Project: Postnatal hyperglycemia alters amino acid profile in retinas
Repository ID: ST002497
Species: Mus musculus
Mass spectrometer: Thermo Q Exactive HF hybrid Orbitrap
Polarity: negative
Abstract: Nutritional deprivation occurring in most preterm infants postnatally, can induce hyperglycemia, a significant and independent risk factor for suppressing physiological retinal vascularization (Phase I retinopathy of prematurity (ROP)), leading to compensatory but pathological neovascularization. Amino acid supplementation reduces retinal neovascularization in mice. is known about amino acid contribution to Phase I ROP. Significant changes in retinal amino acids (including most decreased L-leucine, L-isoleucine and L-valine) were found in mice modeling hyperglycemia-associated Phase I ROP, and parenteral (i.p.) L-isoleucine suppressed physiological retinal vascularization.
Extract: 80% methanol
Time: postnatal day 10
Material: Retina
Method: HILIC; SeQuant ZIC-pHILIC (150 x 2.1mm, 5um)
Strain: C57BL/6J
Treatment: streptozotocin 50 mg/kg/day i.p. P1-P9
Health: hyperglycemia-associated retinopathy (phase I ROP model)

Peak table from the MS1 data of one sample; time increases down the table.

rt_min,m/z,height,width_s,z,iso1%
9.75,83.013,5.3e4,21,-,-
9.75,158.118,5.2e4,15,-,-
9.75,383.203,3.8e4,12,-,-
9.75,209.066,2.1e4,20,-,-
9.78,133.013,1.5e5,24,-,-
9.78,347.025,1.1e5,14,1,14
9.78,141.016,8.3e4,15,-,-
9.78,346.056,4.7e4,17,1,12
9.78,225.037,4.5e4,13,-,-
9.78,144.029,3.2e4,14,-,-
9.78,175.024,2.8e4,14,-,-
9.78,350.073,2.7e4,11,-,-
9.78,232.093,2.1e4,54,-,-
9.78,544.309,2.1e4,10,-,-
9.78,187.060,2.0e4,32,-,-
9.78,364.052,1.8e4,15,-,-
9.78,265.030,1.7e4,11,-,-
9.80,211.001,1.1e5,14,1,8
9.80,163.024,4.5e4,14,-,-
9.80,94.963,3.6e4,15,-,-
9.80,206.103,3.3e4,15,-,-
9.80,144.102,3.2e4,15,-,-
9.80,224.999,2.7e4,17,-,-
9.80,323.062,2.2e4,10,-,-
9.80,103.002,2.1e4,26,-,-
9.80,99.044,2.0e4,15,-,-
9.80,174.992,1.7e4,14,-,-
9.82,365.036,5.0e4,19,-,-
9.82,341.072,3.8e4,9,-,-
9.82,201.087,3.7e4,14,-,-
9.82,113.023,3.2e4,25,-,-
9.82,246.981,2.1e4,19,-,-
9.84,437.070,5.3e4,11,-,-
9.84,132.056,4.1e4,13,-,-
9.84,267.025,4.0e4,12,-,-
9.84,131.035,2.5e4,13,-,-
9.84,110.035,2.1e4,13,-,-
9.84,148.050,2.1e4,13,-,-
9.84,337.089,1.9e4,9,-,-
9.84,133.051,1.9e4,13,-,-
9.84,186.078,1.8e4,12,-,-
9.84,157.051,1.7e4,22,-,-
9.87,252.066,1.0e5,21,1,7
9.87,211.039,7.2e4,17,-,-
9.87,145.061,5.1e4,19,-,-
9.87,145.051,4.6e4,13,-,-
9.87,315.093,3.9e4,11,-,-
9.87,163.062,3.5e4,13,-,-
9.87,371.083,3.0e4,9,-,-
9.87,257.078,2.6e4,13,-,-
9.87,357.067,2.5e4,27,-,-
9.87,353.072,2.3e4,12,-,-
9.87,221.800,1.8e4,18,-,-
9.87,214.832,1.8e4,44,-,-
9.87,344.040,1.7e4,13,-,-
9.87,108.019,1.7e4,11,-,-
9.89,89.008,2.2e4,15,-,-
9.89,91.039,2.0e4,12,-,-
9.89,242.051,2.0e4,12,-,-
9.89,401.057,1.7e4,33,-,-
9.91,125.899,1.4e5,23,-,-
9.91,156.942,3.9e4,17,-,-
9.91,194.990,2.1e4,16,-,-
9.91,143.034,1.8e4,20,-,-
9.91,223.798,1.7e4,25,-,-
9.93,199.000,5.1e4,14,-,-
9.93,162.959,5.0e4,12,-,-
9.93,127.896,4.3e4,26,-,-
9.93,122.966,3.9e4,15,-,-
9.93,348.087,3.8e4,23,-,-
9.93,94.996,3.4e4,11,-,-
9.93,166.956,3.3e4,15,-,-
9.96,125.898,7.4e4,21,-,-
9.96,188.938,4.3e4,14,-,-
9.96,194.939,3.5e4,11,-,-
9.96,153.016,2.7e4,12,-,-
9.96,184.967,2.6e4,16,-,-
9.96,164.038,2.3e4,16,-,-
9.96,134.972,2.2e4,14,-,-
9.98,93.018,3.6e4,88,-,-
9.98,180.033,2.5e4,12,-,-
9.98,342.074,2.0e4,11,-,-
9.98,405.096,1.8e4,13,-,-
10.00,173.830,2.4e4,8,-,-
10.02,174.828,1.0e5,7,-,-
10.02,176.825,4.4e4,7,-,-
10.02,180.925,3.8e4,9,-,-
10.02,171.832,3.2e4,28,-,-
10.02,255.822,2.8e4,8,-,-
10.02,257.819,2.4e4,8,-,-
10.04,178.814,4.1e4,11,-,-
10.04,176.816,2.8e4,11,-,-
10.04,198.891,2.7e4,9,-,-
10.04,94.997,2.4e4,16,-,-
10.04,89.039,1.8e4,9,-,-
10.06,136.862,9.9e4,12,-,-
10.06,142.916,5.3e4,16,-,-
10.06,200.889,1.9e4,8,-,-
10.09,227.059,1.0e5,12,-,-
10.09,145.051,3.5e4,11,-,-
10.09,252.935,2.4e4,16,-,-
10.11,214.782,9.9e4,14,-,-
10.11,167.836,7.6e4,24,-,-
10.11,74.961,7.3e4,26,-,-
10.11,212.785,6.4e4,14,-,-
10.11,176.825,6.3e4,5,-,-
10.11,258.982,5.9e4,14,-,-
10.11,140.918,4.5e4,16,-,-
10.11,216.036,4.2e4,20,-,-
10.11,254.933,2.6e4,14,-,-
10.11,132.919,2.4e4,12,-,-
10.11,218.778,2.1e4,14,-,-
10.11,283.030,2.0e4,18,-,-
10.11,336.898,1.6e4,30,-,-
10.11,216.991,1.6e4,18,-,-
10.13,96.952,1.2e5,10,-,-
10.13,226.935,1.1e5,10,-,-
10.13,216.780,9.5e4,11,-,-
10.13,260.980,4.6e4,16,-,-
10.13,131.035,4.5e4,20,-,-
10.13,269.962,3.4e4,15,-,-
10.13,91.029,3.3e4,10,-,-
10.13,218.777,2.8e4,12,-,-
10.13,133.051,2.8e4,10,-,-
10.13,186.078,2.5e4,7,-,-
10.13,91.039,2.3e4,14,-,-
10.13,222.857,2.0e4,12,-,-
10.13,214.883,1.8e4,19,-,-
10.13,212.886,1.6e4,18,-,-
10.15,271.960,3.3e4,14,-,-
10.15,188.067,2.8e4,21,-,-
10.15,214.975,1.7e4,11,-,-
10.18,152.883,9.5e4,17,-,-
10.18,252.884,7.1e4,12,-,-
10.18,161.056,6.3e4,17,-,-
10.18,171.833,5.4e4,19,-,-
10.18,98.948,5.4e4,7,-,-
10.18,173.830,4.8e4,22,-,-
10.18,136.876,4.3e4,14,-,-
10.18,138.874,4.2e4,14,-,-
10.18,154.868,4.1e4,14,-,-
10.18,98.984,3.9e4,14,-,-
10.18,229.057,3.7e4,14,-,-
10.18,230.066,2.5e4,14,-,-
10.18,140.871,2.1e4,13,-,-
10.18,161.841,1.9e4,13,-,-
10.18,128.900,1.9e4,14,-,-
10.18,180.990,1.7e4,22,-,-
10.20,130.956,1.6e5,15,-,-
10.20,286.912,1.2e5,15,-,-
10.20,418.112,1.2e5,14,1,16
10.20,174.826,1.1e5,22,-,-
10.20,176.825,8.3e4,15,-,-
10.20,96.921,7.8e4,18,-,-
10.20,268.801,6.8e4,15,-,-
10.20,210.842,6.2e4,17,-,-
10.20,254.882,6.1e4,15,-,-
10.20,270.798,5.4e4,15,-,-
10.20,370.014,5.2e4,9,-,-
10.20,372.012,3.9e4,9,-,-
10.20,329.922,3.8e4,11,-,-
10.20,266.804,3.8e4,15,-,-
10.20,212.839,3.6e4,17,-,-
10.20,154.880,3.3e4,18,-,-
10.20,70.945,3.0e4,10,-,-
10.20,164.835,2.9e4,15,-,-
10.20,108.936,2.8e4,19,-,-
10.20,289.069,2.7e4,9,-,-
10.20,294.993,2.4e4,13,-,-
10.20,198.953,2.4e4,63,-,-
10.20,138.859,2.4e4,31,-,-
10.20,212.928,2.3e4,11,-,-
10.20,185.021,2.0e4,15,-,-
10.20,202.083,2.0e4,30,-,-
10.20,272.795,1.9e4,14,-,-
10.20,276.931,1.9e4,14,-,-
10.20,220.046,1.8e4,7,-,-
10.20,159.844,1.8e4,10,-,-
10.20,238.050,1.7e4,37,-,-
10.20,262.784,1.7e4,13,-,-
10.23,172.831,1.4e5,24,-,-
10.23,206.030,1.4e5,15,-,-
10.23,236.962,1.2e5,10,-,-
10.23,238.960,1.2e5,10,-,-
10.23,174.040,1.1e5,14,-,-
10.23,312.908,9.3e4,13,1,22
10.23,209.934,8.6e4,15,1,18
10.23,288.909,5.3e4,14,-,-
10.23,118.951,3.9e4,24,-,-
10.23,144.869,3.4e4,11,-,-
10.23,311.912,3.2e4,11,-,-
10.23,258.921,3.0e4,10,-,-
10.23,232.924,3.0e4,11,-,-
10.23,163.024,2.8e4,11,-,-
10.23,390.886,2.6e4,9,-,-
10.23,126.902,2.3e4,17,-,-
10.23,228.098,2.2e4,11,-,-
10.23,146.016,2.0e4,22,-,-
10.23,227.181,1.9e4,11,-,-
10.23,269.014,1.9e4,8,-,-
10.23,154.927,1.8e4,19,-,-
10.23,326.759,1.8e4,14,-,-
10.23,170.996,1.7e4,10,-,-
10.23,363.023,1.7e4,13,-,-
10.23,247.040,1.7e4,13,-,-
10.23,228.016,1.6e4,11,-,-
10.25,85.028,1.4e5,85,-,-
10.25,226.933,1.3e5,10,1,8
10.25,244.022,1.0e5,14,-,-
10.25,285.045,1.0e5,12,-,-
10.25,230.997,7.9e4,19,-,-
10.25,262.996,7.9e4,10,-,-
10.25,351.057,7.8e4,13,-,-
10.25,260.998,7.7e4,10,-,-
10.25,246.057,7.0e4,17,-,-
10.25,152.871,6.9e4,13,-,-
10.25,98.948,6.1e4,11,-,-
10.25,132.953,6.0e4,15,-,-
10.25,176.055,5.2e4,11,-,-
10.25,158.033,4.7e4,11,-,-
10.25,146.866,4.0e4,13,-,-
10.25,246.020,3.1e4,15,-,-
10.25,308.930,3.0e4,13,-,-
10.25,89.008,3.0e4,15,-,-
10.25,284.049,2.5e4,11,-,-
10.25,189.076,2.5e4,11,-,-
10.25,72.942,2.2e4,9,-,-
10.25,287.911,2.1e4,15,-,-
10.25,245.077,2.0e4,10,-,-
10.25,252.941,1.7e4,14,-,-
10.25,210.033,1.7e4,10,-,-
10.28,114.030,1.4e5,13,-,-
10.28,162.838,1.2e5,14,-,-
10.28,160.841,1.1e5,18,-,-
10.28,161.008,1.0e5,17,-,-
10.28,150.886,9.6e4,15,-,-
10.28,344.075,9.1e4,10,1,17
10.28,242.033,4.4e4,11,-,-
10.28,310.927,4.4e4,15,-,-
10.28,353.054,3.5e4,11,-,-
10.28,76.958,3.2e4,24,-,-
10.28,100.970,3.1e4,16,-,-
10.28,175.827,2.5e4,20,-,-
10.28,248.054,2.4e4,18,-,-
10.28,175.071,2.3e4,12,-,-
10.28,159.065,2.1e4,16,-,-
10.28,95.985,1.7e4,15,-,-
10.30,134.865,1.5e5,24,-,-
10.30,174.012,4.3e4,18,-,-
10.30,191.066,4.3e4,19,-,-
10.30,118.917,4.0e4,8,-,-
10.30,231.064,2.0e4,10,-,-
10.32,96.986,1.4e5,6,-,-
10.32,134.893,9.9e4,19,-,-
10.32,109.040,7.0e4,19,-,-
10.32,169.833,6.8e4,24,-,-
10.32,132.056,6.7e4,5,-,-
10.32,163.061,5.2e4,5,-,-
10.32,185.012,4.5e4,15,-,-
10.32,121.051,3.9e4,5,-,-
10.32,136.891,3.5e4,19,-,-
10.32,113.988,3.2e4,11,-,-
10.32,122.035,3.0e4,12,-,-
10.32,136.050,2.8e4,15,-,-
10.32,110.035,2.8e4,15,-,-
10.32,259.104,2.6e4,15,-,-
10.32,204.004,2.3e4,12,-,-
10.32,186.078,2.3e4,13,-,-
10.32,134.035,2.1e4,11,-,-
10.32,261.055,1.7e4,11,-,-
10.32,94.029,1.6e4,40,-,-
10.34,136.862,1.3e5,16,-,-
10.34,226.936,7.8e4,6,-,-
10.34,256.049,6.9e4,38,-,-
10.34,174.985,5.3e4,32,-,-
10.34,366.057,3.7e4,12,-,-
10.34,216.992,3.5e4,12,-,-
10.34,182.959,3.4e4,12,-,-
10.34,89.038,3.4e4,18,-,-
10.34,82.953,3.2e4,13,-,-
10.34,272.954,3.0e4,21,-,-
10.34,230.003,1.9e4,26,-,-
10.36,68.995,3.9e4,32,-,-
10.36,371.136,3.6e4,9,-,-
10.36,211.985,2.3e4,25,-,-
10.36,171.830,2.0e4,15,-,-
10.36,274.951,1.9e4,18,-,-
10.36,317.028,1.8e4,19,-,-
10.36,299.017,1.6e4,21,-,-
10.38,214.995,9.6e4,12,-,-
10.38,98.948,2.9e4,11,-,-
10.38,239.030,2.4e4,9,-,-
10.41,136.862,1.0e5,5,-,-
10.41,145.051,2.6e4,7,-,-
10.41,236.977,1.8e4,8,-,-
10.41,123.055,1.7e4,21,-,-
10.43,78.958,8.0e4,15,-,-
10.43,96.986,2.2e4,7,-,-
10.43,229.057,1.6e4,8,-,-
10.45,179.018,4.5e4,10,-,-
10.45,241.019,2.1e4,10,-,-
10.45,243.046,1.7e4,8,-,-
10.48,203.053,4.9e4,12,-,-
10.48,227.059,4.6e4,10,-,-
10.48,344.110,3.8e4,17,-,-
10.48,91.039,1.7e4,13,-,-
10.48,263.070,1.6e4,19,-,-
10.50,154.026,4.8e4,13,-,-
10.50,226.935,3.5e4,9,-,-
10.50,89.008,2.2e4,19,-,-
10.50,134.972,2.1e4,15,-,-
10.50,173.957,1.8e4,18,-,-
10.52,125.898,7.8e4,13,-,-
10.52,239.114,7.3e4,15,-,-
10.52,162.959,4.8e4,14,-,-
10.52,127.896,4.8e4,53,-,-
10.52,211.083,3.9e4,17,-,-
10.52,222.914,1.7e4,14,-,-
10.52,355.088,1.6e4,10,-,-
10.55,156.942,4.9e4,14,-,-
10.55,188.939,4.5e4,14,-,-
10.55,211.001,4.1e4,18,-,-
10.55,122.966,3.8e4,17,-,-
10.55,166.956,3.2e4,15,-,-
10.55,184.967,3.1e4,15,-,-
10.55,154.946,2.4e4,17,-,-
10.55,256.991,2.2e4,15,-,-
10.55,194.054,1.9e4,11,-,-
10.55,221.800,1.9e4,19,-,-
10.55,274.981,1.8e4,28,-,-
10.55,223.798,1.7e4,21,-,-
10.57,364.052,4.1e4,20,-,-
10.57,435.135,2.2e4,10,-,-
10.57,206.049,2.0e4,19,-,-
10.57,234.983,1.8e4,14,-,-
10.57,152.979,1.7e4,20,-,-
10.60,365.036,1.5e5,18,1,12
10.60,189.087,1.5e5,14,1,8
10.60,239.077,1.1e5,22,1,8
10.60,116.927,4.6e4,8,-,-
10.60,94.996,3.4e4,98,-,-
10.60,149.044,3.4e4,17,-,-
10.60,89.038,2.6e4,49,-,-
10.60,195.098,2.2e4,8,-,-
10.60,413.093,1.8e4,13,-,-
10.62,94.963,3.5e4,37,-,-
10.62,302.073,3.4e4,16,-,-
10.62,203.010,1.7e4,14,-,-
10.64,212.834,3.5e4,35,-,-
10.64,431.104,2.2e4,14,-,-
10.64,327.057,2.1e4,20,-,-
10.64,405.125,2.1e4,11,-,-
10.64,253.031,2.0e4,20,-,-
10.64,390.020,1.9e4,12,-,-
10.66,357.067,1.5e5,13,1,14
10.66,368.037,8.9e4,12,1,13
10.66,254.697,8.8e4,15,3,23
10.66,766.109,8.1e4,14,1,24
10.66,381.031,8.0e4,15,-,-
10.66,382.063,2.5e4,19,-,-
10.66,421.113,2.5e4,13,-,-
10.69,401.057,1.0e5,16,1,15
10.69,373.056,5.8e4,15,-,-
10.69,282.065,4.4e4,22,-,-
10.69,538.083,3.9e4,12,1,21
10.69,192.036,3.1e4,11,-,-
10.69,272.023,2.7e4,12,-,-
10.69,145.051,2.6e4,18,-,-
10.71,204.033,2.7e4,16,-,-
10.71,424.033,2.7e4,13,-,-
10.71,292.016,2.6e4,12,-,-
10.71,693.120,1.6e4,11,-,-
10.74,74.024,8.5e4,8,-,-
10.74,358.135,6.5e4,12,1,22
10.74,218.078,3.9e4,19,-,-
10.74,499.107,3.8e4,11,-,-
10.74,158.042,2.5e4,15,-,-
10.74,232.082,2.1e4,11,-,-
10.74,225.018,1.8e4,20,-,-
10.74,305.095,1.8e4,9,-,-
10.74,338.073,1.6e4,12,-,-
10.77,271.102,8.8e4,11,-,-
10.77,236.004,8.7e4,20,-,-
10.77,298.114,4.0e4,12,-,-
10.77,347.053,3.4e4,16,-,-
10.77,228.064,2.2e4,13,-,-
10.77,328.088,1.9e4,9,-,-
10.77,135.044,1.9e4,28,-,-
10.77,603.159,1.8e4,14,-,-
10.77,370.146,1.7e4,15,-,-
10.80,315.088,1.6e5,12,-,-
10.80,146.045,1.2e5,17,-,-
10.80,202.071,1.1e5,15,-,-
10.80,231.098,7.9e4,21,-,-
10.80,118.073,5.0e4,14,-,-
10.80,131.034,3.7e4,37,-,-
10.80,309.109,3.0e4,21,-,-
10.80,466.204,2.8e4,12,-,-
10.80,298.036,2.0e4,20,-,-
10.80,608.195,1.8e4,15,-,-
